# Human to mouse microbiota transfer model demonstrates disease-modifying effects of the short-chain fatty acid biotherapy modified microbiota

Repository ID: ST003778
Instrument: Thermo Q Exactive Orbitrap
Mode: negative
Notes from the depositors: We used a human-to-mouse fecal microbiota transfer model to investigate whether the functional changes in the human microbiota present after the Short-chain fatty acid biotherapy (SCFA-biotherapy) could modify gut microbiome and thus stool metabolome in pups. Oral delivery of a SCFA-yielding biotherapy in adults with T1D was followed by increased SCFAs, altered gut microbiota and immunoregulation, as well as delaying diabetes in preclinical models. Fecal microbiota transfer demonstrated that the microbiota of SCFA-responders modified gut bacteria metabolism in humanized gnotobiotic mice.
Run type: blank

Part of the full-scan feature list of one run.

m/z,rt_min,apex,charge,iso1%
117.019,10.47,5.8e4,-,-
177.097,10.48,1.6e5,-,-
94.984,10.48,1.0e5,-,-
297.198,10.50,1.2e5,-,-
239.140,10.50,9.4e4,-,-
134.961,10.50,6.9e4,-,-
130.087,10.51,1.3e5,-,-
188.931,10.51,1.0e5,-,-
161.045,10.51,8.1e4,-,-
101.061,10.51,6.2e4,-,-
136.101,10.53,1.5e5,-,-
185.971,10.53,8.7e4,-,-
402.871,10.54,1.0e5,-,-
142.917,10.54,8.1e4,-,-
560.960,10.56,9.4e4,-,-
124.040,10.56,7.8e4,-,-
246.942,10.56,6.6e4,-,-
136.107,10.56,6.3e4,-,-
652.787,10.57,1.3e5,-,-
138.941,10.57,1.1e5,-,-
473.310,10.57,8.6e4,-,-
96.977,10.59,1.2e5,-,-
100.974,10.60,1.1e5,-,-
237.091,10.60,8.4e4,-,-
115.040,10.60,5.2e4,-,-
336.894,10.62,1.5e5,-,-
144.970,10.65,1.0e5,-,-
238.108,10.65,8.4e4,-,-
303.904,10.67,1.5e5,-,-
373.884,10.67,1.2e5,-,-
713.470,10.67,8.9e4,-,-
548.818,10.67,6.6e4,-,-
924.668,10.70,1.2e5,-,-
187.097,10.70,1.1e5,-,-
116.934,10.70,9.5e4,-,-
442.855,10.70,9.1e4,-,-
101.024,10.70,8.1e4,-,-
507.835,10.70,7.2e4,-,-
576.803,10.71,1.1e5,-,-
352.863,10.71,1.0e5,-,-
715.752,10.73,1.6e5,-,-
134.961,10.73,7.5e4,-,-
119.035,10.73,6.5e4,-,-
117.019,10.73,6.0e4,-,-
348.888,10.74,1.1e5,-,-
587.801,10.74,1.1e5,-,-
352.894,10.74,7.0e4,-,-
143.108,10.76,1.2e5,-,-
652.785,10.76,1.2e5,-,-
170.997,10.76,9.1e4,-,-
707.765,10.76,8.5e4,-,-
142.917,10.76,7.7e4,-,-
568.831,10.77,1.6e5,-,-
100.997,10.77,1.1e5,-,-
312.011,10.77,8.5e4,-,-
473.858,10.79,1.4e5,-,-
186.972,10.79,7.6e4,-,-
269.045,10.79,7.4e4,-,-
140.919,10.79,7.3e4,-,-
95.985,10.79,5.6e4,-,-
171.066,10.81,1.2e5,-,-
458.828,10.81,1.1e5,-,-
214.833,10.81,1.1e5,-,-
821.714,10.81,1.0e5,-,-
102.056,10.81,9.5e4,-,-
137.035,10.82,1.3e5,-,-
609.787,10.84,1.7e5,-,-
336.892,10.85,1.7e5,-,-
277.217,10.85,1.1e5,-,-
166.964,10.85,7.5e4,-,-
238.913,10.87,1.2e5,-,-
265.147,10.87,5.4e4,-,-
282.252,10.88,1.6e5,-,-
735.749,10.88,1.2e5,-,-
220.179,10.88,8.6e4,-,-
386.867,10.88,6.9e4,-,-
157.051,10.88,5.5e4,-,-
662.770,10.90,1.5e5,-,-
144.970,10.90,1.0e5,-,-
741.497,10.90,8.5e4,-,-
610.821,10.91,1.3e5,-,-
168.050,10.91,1.2e5,-,-
537.829,10.91,9.9e4,-,-
417.975,10.91,8.2e4,-,-
223.798,10.91,7.3e4,-,-
746.749,10.93,1.2e5,-,-
640.783,10.93,7.8e4,-,-
206.940,10.94,9.6e4,-,-
200.942,10.94,6.7e4,-,-
696.772,10.96,1.4e5,-,-
568.830,10.96,1.3e5,-,-
101.061,10.96,7.7e4,-,-
117.019,10.96,7.6e4,-,-
143.108,10.97,9.0e4,-,-
352.862,10.99,1.2e5,-,-
228.205,10.99,8.4e4,-,-
515.850,11.01,1.3e5,-,-
768.731,11.01,1.1e5,-,-
456.834,11.01,1.1e5,-,-
123.971,11.01,9.7e4,-,-
441.863,11.01,7.1e4,-,-
453.334,11.01,7.1e4,-,-
238.913,11.02,1.2e5,-,-
840.694,11.04,1.0e5,-,-
246.898,11.04,7.0e4,-,-
170.997,11.05,9.3e4,-,-
101.024,11.07,9.4e4,-,-
186.972,11.07,8.8e4,-,-
129.055,11.07,8.5e4,-,-
312.011,11.08,9.3e4,-,-
377.982,11.08,9.0e4,-,-
139.975,11.08,8.7e4,-,-
221.086,11.08,7.5e4,-,-
336.891,11.10,1.5e5,-,-
164.035,11.10,9.0e4,-,-
138.019,11.11,1.1e5,-,-
206.940,11.11,9.8e4,-,-
288.886,11.11,9.7e4,-,-
409.865,11.11,8.7e4,-,-
576.804,11.13,1.5e5,-,-
629.784,11.14,1.2e5,-,-
522.805,11.14,1.1e5,-,-
352.862,11.16,1.2e5,-,-
758.756,11.16,1.2e5,-,-
116.934,11.16,1.1e5,-,-
598.796,11.16,8.3e4,-,-
348.888,11.18,1.4e5,-,-
877.703,11.18,1.3e5,-,-
568.829,11.18,1.3e5,-,-
334.876,11.18,1.1e5,-,-
182.931,11.18,9.8e4,-,-
118.951,11.18,7.5e4,-,-
242.220,11.18,6.3e4,-,-
741.497,11.19,9.5e4,-,-
170.997,11.19,7.3e4,-,-
119.035,11.19,6.1e4,-,-
258.909,11.21,1.0e5,-,-
112.985,11.21,1.0e5,-,-
682.769,11.21,1.0e5,-,-
760.748,11.21,9.6e4,-,-
628.769,11.21,8.8e4,-,-
516.330,11.21,7.9e4,-,-
140.919,11.21,7.8e4,-,-
470.838,11.22,1.6e5,-,-
754.080,11.22,1.3e5,-,-
199.170,11.22,1.2e5,-,-
768.733,11.22,1.1e5,-,-
290.029,11.22,1.0e5,-,-
495.836,11.24,1.3e5,-,-
825.725,11.24,1.3e5,-,-
696.774,11.24,1.1e5,-,-
507.835,11.24,9.0e4,-,-
102.056,11.25,1.1e5,-,-
640.781,11.25,1.0e5,-,-
92.066,11.25,9.6e4,-,-
674.793,11.25,9.1e4,-,-
746.745,11.25,8.3e4,-,-
683.438,11.27,1.3e5,-,-
537.831,11.27,9.7e4,-,-
171.102,11.27,7.8e4,-,-
116.072,11.28,1.2e5,-,-
115.076,11.28,9.2e4,-,-
294.886,11.28,8.8e4,-,-
613.799,11.30,1.2e5,-,-
138.941,11.30,9.9e4,-,-
897.702,11.31,1.5e5,-,-
473.858,11.31,1.4e5,-,-
356.884,11.31,1.2e5,-,-
140.984,11.31,8.6e4,-,-
336.894,11.33,1.7e5,-,-
167.932,11.33,9.2e4,-,-
707.765,11.35,1.3e5,-,-
606.778,11.36,1.6e5,-,-
144.970,11.36,1.1e5,-,-
246.898,11.36,9.5e4,-,-
312.011,11.36,8.6e4,-,-
187.098,11.36,6.9e4,-,-
682.765,11.39,1.3e5,-,-
166.950,11.39,1.1e5,-,-
402.872,11.41,1.2e5,-,-
182.931,11.41,1.1e5,-,-
228.205,11.41,9.1e4,-,-
601.802,11.42,1.7e5,-,-
652.788,11.42,1.6e5,-,-
258.909,11.42,1.0e5,-,-
441.864,11.42,9.5e4,-,-
162.953,11.42,6.0e4,-,-
233.154,11.44,9.7e4,-,-
124.972,11.44,7.7e4,-,-
492.832,11.45,7.4e4,-,-
171.103,11.47,9.7e4,-,-
100.001,11.47,8.7e4,-,-
294.886,11.47,8.5e4,-,-
288.156,11.47,8.0e4,-,-
123.971,11.48,1.2e5,-,-
125.074,11.48,1.1e5,-,-
102.056,11.48,8.6e4,-,-
707.765,11.50,1.0e5,-,-
100.974,11.53,1.3e5,-,-
165.055,11.53,5.7e4,-,-
100.996,11.55,1.1e5,-,-
150.962,11.56,1.3e5,-,-
101.024,11.56,6.6e4,-,-
134.961,11.58,7.0e4,-,-
168.050,11.59,1.6e5,-,-
102.056,11.59,6.5e4,-,-
409.866,11.61,1.4e5,-,-
621.810,11.61,1.1e5,-,-
344.059,11.62,1.8e5,-,-
507.834,11.62,9.3e4,-,-
277.217,11.64,1.5e5,-,-
303.903,11.64,1.5e5,-,-
696.772,11.65,1.4e5,-,-
735.750,11.65,1.1e5,-,-
112.985,11.65,1.1e5,-,-
442.854,11.65,1.1e5,-,-
296.908,11.67,1.3e5,-,-
96.977,11.67,1.2e5,-,-
284.268,11.67,1.2e5,-,-
356.884,11.67,1.1e5,-,-
877.703,11.67,9.1e4,-,-
286.891,11.67,8.3e4,-,-
473.858,11.68,1.6e5,-,-
199.170,11.68,1.5e5,-,-
162.967,11.70,1.2e5,-,-
377.981,11.70,9.7e4,-,-
163.963,11.72,7.9e4,-,-
157.123,11.73,1.4e5,-,-
312.011,11.73,1.4e5,-,-
732.093,11.73,1.1e5,-,-
138.020,11.75,1.4e5,-,-
674.793,11.75,1.1e5,-,-
208.954,11.75,1.0e5,-,-
100.996,11.78,1.7e5,-,-
746.747,11.78,1.6e5,-,-
897.703,11.78,1.5e5,-,-
760.750,11.78,1.4e5,-,-
557.840,11.78,1.4e5,-,-
741.495,11.78,1.2e5,-,-
116.934,11.78,1.1e5,-,-
613.799,11.79,1.7e5,-,-
116.071,11.79,1.2e5,-,-
621.809,11.81,1.5e5,-,-
116.928,11.81,1.3e5,-,-
294.921,11.81,1.2e5,-,-
258.909,11.81,1.1e5,-,-
290.029,11.82,1.2e5,-,-
140.933,11.82,9.0e4,-,-
142.917,11.82,7.2e4,-,-
356.884,11.84,1.5e5,-,-
100.978,11.84,1.4e5,-,-
172.958,11.84,1.2e5,-,-
352.862,11.85,1.2e5,-,-
150.962,11.85,1.1e5,-,-
128.035,11.87,1.6e5,-,-
610.822,11.87,1.1e5,-,-
825.726,11.89,1.7e5,-,-
170.997,11.89,9.0e4,-,-
662.769,11.90,1.5e5,-,-
630.831,11.90,1.1e5,-,-
488.308,11.93,1.7e5,-,-
313.917,11.93,9.5e4,-,-
130.087,11.95,1.1e5,-,-
143.108,11.95,1.0e5,-,-
568.831,11.96,1.8e5,-,-
715.749,11.98,1.7e5,-,-
124.971,11.98,1.3e5,-,-
101.024,11.98,1.2e5,-,-
208.954,11.99,1.1e5,-,-
167.057,11.99,9.7e4,-,-
402.871,12.01,1.7e5,-,-
166.965,12.01,1.4e5,-,-
277.217,12.01,1.1e5,-,-
707.765,12.02,1.6e5,-,-
100.979,12.02,1.3e5,-,-
736.797,12.02,1.2e5,-,-
813.727,12.02,1.0e5,-,-
758.758,12.02,8.7e4,-,-
199.170,12.04,1.1e5,-,-
874.696,12.05,1.1e5,-,-
103.040,12.07,1.4e5,-,-
312.011,12.07,1.2e5,-,-
100.001,12.07,1.0e5,-,-
303.904,12.07,8.7e4,-,-
172.958,12.10,1.3e5,-,-
488.308,12.12,1.6e5,-,-
568.830,12.12,1.6e5,-,-
621.811,12.12,1.6e5,-,-
233.154,12.12,1.4e5,-,-
163.963,12.12,1.1e5,-,-
103.999,12.13,1.4e5,-,-
296.907,12.13,1.2e5,-,-
138.019,12.13,1.1e5,-,-
732.092,12.15,1.6e5,-,-
250.920,12.15,1.0e5,-,-
441.863,12.16,1.1e5,-,-
385.234,12.18,1.2e5,-,-
306.897,12.21,1.7e5,-,-
548.818,12.21,1.4e5,-,-
372.221,12.21,1.3e5,-,-
282.252,12.21,1.1e5,-,-
352.893,12.21,8.5e4,-,-
177.092,12.22,1.7e5,-,-
168.961,12.22,1.6e5,-,-
576.803,12.22,1.5e5,-,-
609.788,12.25,1.6e5,-,-
473.310,12.25,1.0e5,-,-
163.994,12.25,9.6e4,-,-
303.906,12.25,9.3e4,-,-
507.834,12.27,1.2e5,-,-
288.886,12.29,1.7e5,-,-
503.823,12.29,1.5e5,-,-
182.923,12.30,1.4e5,-,-
707.764,12.32,1.7e5,-,-
118.951,12.33,1.7e5,-,-
123.971,12.35,1.8e5,-,-
250.920,12.36,1.4e5,-,-
134.973,12.36,8.8e4,-,-
470.838,12.38,1.3e5,-,-
124.972,12.38,1.2e5,-,-
385.234,12.38,1.0e5,-,-
101.024,12.38,1.0e5,-,-
983.667,12.39,1.7e5,-,-
356.884,12.39,1.5e5,-,-
140.984,12.39,1.4e5,-,-
96.977,12.41,9.6e4,-,-
150.962,12.42,1.8e5,-,-
408.854,12.42,1.2e5,-,-
168.050,12.44,1.1e5,-,-
372.221,12.45,1.4e5,-,-
312.897,12.47,1.4e5,-,-
548.819,12.47,1.4e5,-,-
167.057,12.47,8.4e4,-,-
715.751,12.48,1.7e5,-,-
199.170,12.48,1.7e5,-,-
188.967,12.48,9.4e4,-,-
950.685,12.50,1.6e5,-,-
621.812,12.50,1.5e5,-,-
788.731,12.50,1.5e5,-,-
196.935,12.50,1.3e5,-,-
100.001,12.52,1.7e5,-,-
92.066,12.52,1.0e5,-,-
134.961,12.52,9.6e4,-,-
290.029,12.53,9.9e4,-,-
140.934,12.56,1.3e5,-,-
294.179,12.56,1.2e5,-,-
162.953,12.58,1.6e5,-,-
678.499,12.58,1.6e5,-,-
732.091,12.58,1.3e5,-,-
163.994,12.58,1.3e5,-,-
91.639,12.58,8.5e4,-,-
286.890,12.61,1.7e5,-,-
164.964,12.61,1.2e5,-,-
158.944,12.62,1.1e5,-,-
206.960,12.62,9.3e4,-,-
141.981,12.64,1.4e5,-,-
441.863,12.65,1.3e5,-,-
473.858,12.68,1.7e5,-,-
126.905,12.68,1.2e5,-,-
682.766,12.68,1.2e5,-,-
238.913,12.70,1.6e5,-,-
749.761,12.72,1.5e5,-,-
290.029,12.72,8.3e4,-,-
294.921,12.73,1.4e5,-,-
168.961,12.73,1.3e5,-,-
707.765,12.73,1.2e5,-,-
313.917,12.73,1.1e5,-,-
768.735,12.73,1.1e5,-,-
130.087,12.75,1.1e5,-,-
171.102,12.75,9.4e4,-,-
983.665,12.76,1.5e5,-,-
621.812,12.76,1.3e5,-,-
568.830,12.78,1.6e5,-,-
100.978,12.78,1.6e5,-,-
112.985,12.78,1.2e5,-,-
296.907,12.79,1.6e5,-,-
789.399,12.79,1.5e5,-,-
102.056,12.79,9.3e4,-,-
118.951,12.81,1.6e5,-,-
352.894,12.81,1.3e5,-,-
116.071,12.81,1.3e5,-,-
129.019,12.81,1.2e5,-,-
226.164,12.81,1.0e5,-,-
141.981,12.81,1.0e5,-,-
128.035,12.81,9.9e4,-,-
312.896,12.84,1.3e5,-,-
101.024,12.84,9.3e4,-,-
208.954,12.85,1.6e5,-,-
356.884,12.85,1.4e5,-,-
732.090,12.87,1.7e5,-,-
325.904,12.87,1.3e5,-,-
185.106,12.87,9.5e4,-,-
950.683,12.88,1.4e5,-,-
609.788,12.88,1.3e5,-,-
606.779,12.88,1.0e5,-,-
400.896,12.90,1.3e5,-,-
294.921,12.90,1.3e5,-,-
222.925,12.92,1.1e5,-,-
92.065,12.92,9.1e4,-,-
313.918,12.93,1.1e5,-,-
